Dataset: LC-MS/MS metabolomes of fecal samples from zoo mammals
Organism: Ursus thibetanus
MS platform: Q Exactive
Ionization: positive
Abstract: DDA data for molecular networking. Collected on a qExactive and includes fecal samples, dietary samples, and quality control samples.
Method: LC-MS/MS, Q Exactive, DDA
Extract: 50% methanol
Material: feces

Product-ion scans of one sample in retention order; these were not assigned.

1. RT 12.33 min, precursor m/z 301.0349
113.071/999
114.079/291
170.985/40
187.017/88
188.024/298
202.003/58
208.014/48
214.003/48
225.886/51
235.871/84
253.880/50
260.009/149

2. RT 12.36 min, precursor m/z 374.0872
113.071/999
114.079/268
187.017/446
188.024/384
202.004/106
205.027/125
208.014/82
214.003/64
248.045/57
253.880/140
260.009/602
279.897/82
284.093/68

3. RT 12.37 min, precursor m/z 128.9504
77.001/41
85.007/999
86.006/767
88.076/131
94.012/251
95.012/159
97.015/85
108.023/79
111.968/411
112.099/40
122.019/67

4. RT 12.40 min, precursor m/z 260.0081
113.071/999
114.079/232
115.979/41
173.001/60
173.023/52
188.024/190
191.012/49
208.014/46

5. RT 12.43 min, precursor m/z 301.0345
113.071/999
114.079/290
170.985/50
187.016/181
188.024/303
202.003/62
205.027/55
208.014/63
214.003/45
253.880/55
254.887/47
260.009/144

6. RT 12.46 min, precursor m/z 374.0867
113.071/999
114.079/306
187.016/645
188.024/425
190.003/60
202.004/142
204.020/59
205.027/233
208.014/93
214.003/99
215.012/97
220.015/75
222.030/67
228.043/67
248.045/95
253.880/454
260.009/817
276.897/84
279.896/204
284.093/142

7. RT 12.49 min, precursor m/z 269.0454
113.071/257
183.011/66
187.016/999
205.027/370
228.019/43
228.043/92

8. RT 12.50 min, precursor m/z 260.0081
113.071/999
114.079/201
173.001/44
177.007/42
187.016/52
188.024/213
208.014/46

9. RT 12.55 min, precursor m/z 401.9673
113.071/197
171.021/163
187.017/180
189.032/140
205.027/56
215.011/999
233.022/591
256.037/136
264.873/87
282.882/52
304.951/66
308.808/66

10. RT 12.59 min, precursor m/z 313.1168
84.960/210
113.071/69
192.911/95
199.039/432
217.050/999
220.905/144
225.886/108
230.890/55
235.060/111
235.870/60
238.916/62
240.065/85
248.876/70
248.900/343
263.865/62
266.910/156

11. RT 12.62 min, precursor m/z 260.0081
113.071/999
114.079/248
115.980/50
170.985/42
173.001/56
177.007/46
188.024/229
208.014/55

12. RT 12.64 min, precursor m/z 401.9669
113.071/168
171.021/195
187.016/133
189.032/130
215.011/999
233.022/495
256.038/100
264.873/71
308.807/46

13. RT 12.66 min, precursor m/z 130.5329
77.999/63
87.004/999
96.009/101
113.963/612

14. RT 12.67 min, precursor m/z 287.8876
204.982/428
205.985/64
222.993/999
223.919/44
223.995/123
246.009/95

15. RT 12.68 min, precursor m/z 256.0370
85.076/47
113.071/620
171.021/999
187.016/572
189.032/545
205.027/123
212.048/67
215.011/575
233.022/301

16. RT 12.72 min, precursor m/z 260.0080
113.071/999
114.079/256
173.000/52
187.016/45
188.024/193
191.012/70
208.014/40

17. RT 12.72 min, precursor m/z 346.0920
113.071/999
115.087/41
186.009/48
188.025/242
197.891/114
208.014/48
208.883/125
214.003/99
215.901/44
226.894/192
232.014/638
250.025/40
253.881/637
260.963/202
276.896/126
280.868/156
281.872/72
304.951/253

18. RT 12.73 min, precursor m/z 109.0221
86.006/770
87.004/999
95.012/98
96.009/236

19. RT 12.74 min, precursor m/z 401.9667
113.071/184
171.021/205
187.016/139
189.032/111
205.026/51
215.011/999
233.022/517
256.037/97
264.873/82
282.883/57
308.807/60

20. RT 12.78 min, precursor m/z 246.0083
113.071/74
128.951/85
146.961/121
166.988/44
176.972/548
180.888/56
186.008/337
187.012/56
193.003/206
194.982/229
203.904/273
204.019/270
204.905/48
204.983/408
222.030/210
222.993/999
223.066/132
246.009/103

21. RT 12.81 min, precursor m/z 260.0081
113.071/999
114.079/220
155.975/53
173.000/47
177.008/66
187.016/53
188.024/185
191.011/76
208.014/51

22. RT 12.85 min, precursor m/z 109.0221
61.955/40
86.006/675
87.004/999
95.012/77
96.009/268

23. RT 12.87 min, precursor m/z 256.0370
113.071/705
171.021/999
173.001/51
187.016/645
189.032/572
205.027/165
212.048/67
215.011/606
233.022/320

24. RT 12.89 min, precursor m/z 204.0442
111.968/62
113.964/50
121.958/261
133.007/46
139.982/363
145.008/332
151.018/86
163.018/999
181.029/400

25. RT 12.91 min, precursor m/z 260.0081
113.071/999
114.079/214
149.012/91
155.975/103
173.001/53
177.007/74
187.016/52
188.024/175
191.012/53
202.003/44
208.014/42

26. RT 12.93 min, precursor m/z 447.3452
115.087/47
132.165/41
191.821/44
304.951/514
307.938/87
315.943/51
321.954/999
322.957/158
345.977/56
347.971/90
349.950/175
350.818/164
378.851/53
379.224/45
382.842/70

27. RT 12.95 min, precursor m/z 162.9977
80.931/53
80.945/88
105.033/408
116.966/165
121.094/73
121.958/691
138.986/50
139.982/999
140.030/136
145.007/88
151.018/58

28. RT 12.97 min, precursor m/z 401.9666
113.071/116
171.022/221
187.016/109
189.033/40
215.011/999
233.022/597
256.038/51
304.952/48

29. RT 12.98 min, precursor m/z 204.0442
121.958/228
133.007/45
139.982/443
145.007/331
151.018/87
163.018/999
181.029/454

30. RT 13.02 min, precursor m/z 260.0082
113.071/999
114.079/204
149.012/158
155.974/138
172.954/40
177.007/180
187.017/79
188.024/187
191.012/71

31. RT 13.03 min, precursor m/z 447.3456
113.071/75
253.880/97
253.906/88
304.951/528
307.939/97
321.954/999
322.958/111
349.949/132
350.817/151

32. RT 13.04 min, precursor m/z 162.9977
80.945/75
105.033/308
116.966/160
121.094/44
121.958/453
138.986/46
139.982/999
140.030/73
145.008/75
151.018/53

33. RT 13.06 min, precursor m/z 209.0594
84.960/999
102.970/147
117.959/117
123.023/181
125.953/47
125.986/312
126.956/70
126.972/115
133.008/72
135.023/691
140.951/41
143.997/263
144.979/89
153.034/234
161.039/78
167.995/106
173.039/372
191.049/70
209.060/932

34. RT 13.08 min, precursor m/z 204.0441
121.958/210
133.008/50
139.982/519
145.008/354
151.018/82
163.018/999
181.029/478

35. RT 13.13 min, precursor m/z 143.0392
56.965/49
70.013/60
78.997/51
79.018/551
88.023/493
97.008/104
102.013/64
120.024/999

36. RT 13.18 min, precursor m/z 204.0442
121.958/170
133.008/47
139.982/551
145.007/356
151.018/84
163.018/999
181.029/458

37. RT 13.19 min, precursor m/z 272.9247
113.071/999
115.979/64
155.975/46
170.985/54
173.001/54
188.024/258
202.003/45
208.014/53
208.882/153
208.955/53
214.003/110
226.893/179
231.899/178
232.014/232
249.909/242

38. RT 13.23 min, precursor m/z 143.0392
56.965/46
70.013/51
78.997/52
79.018/396
88.023/405
97.008/95
102.013/74
120.024/999

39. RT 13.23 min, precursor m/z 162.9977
80.945/68
105.033/237
116.966/193
121.958/362
138.986/58
139.982/999
140.030/50
145.007/76
151.018/49

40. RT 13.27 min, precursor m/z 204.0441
121.958/150
133.008/41
139.982/544
145.007/346
151.018/88
163.018/999
181.029/432

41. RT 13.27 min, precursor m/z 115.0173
56.050/141
58.065/999
87.092/669

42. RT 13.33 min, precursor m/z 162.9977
80.945/90
105.033/212
116.966/170
121.958/346
138.986/40
139.982/999
140.030/44
145.008/76
151.018/41

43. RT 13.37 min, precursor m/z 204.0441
121.958/123
133.008/50
139.982/490
145.008/330
151.018/70
163.018/999
181.029/455

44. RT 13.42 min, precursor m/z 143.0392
78.997/45
79.018/229
88.023/223
97.008/93
102.013/65
120.023/999

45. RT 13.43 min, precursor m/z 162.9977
80.945/75
105.033/213
116.966/168
121.958/352
138.986/42
139.982/999
145.008/94
151.018/47

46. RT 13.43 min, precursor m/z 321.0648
115.086/50
137.918/55
199.008/89
201.906/71
211.008/92
221.115/56
224.926/88
228.967/376
229.019/999
246.979/586
274.851/220
296.900/61

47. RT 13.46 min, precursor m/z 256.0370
113.071/788
135.023/155
153.033/107
155.975/53
171.021/999
173.910/167
187.016/749
189.032/655
205.027/152
212.048/67
214.990/124
215.011/743
233.021/340
233.896/40

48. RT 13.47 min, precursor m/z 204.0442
121.958/101
133.007/46
139.982/429
145.007/342
151.018/84
163.018/999
181.029/455

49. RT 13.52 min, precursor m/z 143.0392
78.997/50
79.018/119
88.023/130
97.008/96
102.013/63
120.024/999

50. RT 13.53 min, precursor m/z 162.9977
80.945/87
97.008/45
105.033/258
116.966/175
121.958/376
138.986/54
139.982/999
145.007/127
151.018/61

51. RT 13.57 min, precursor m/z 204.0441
121.958/81
133.008/50
139.982/318
145.008/322
151.018/84
163.018/999
181.029/464
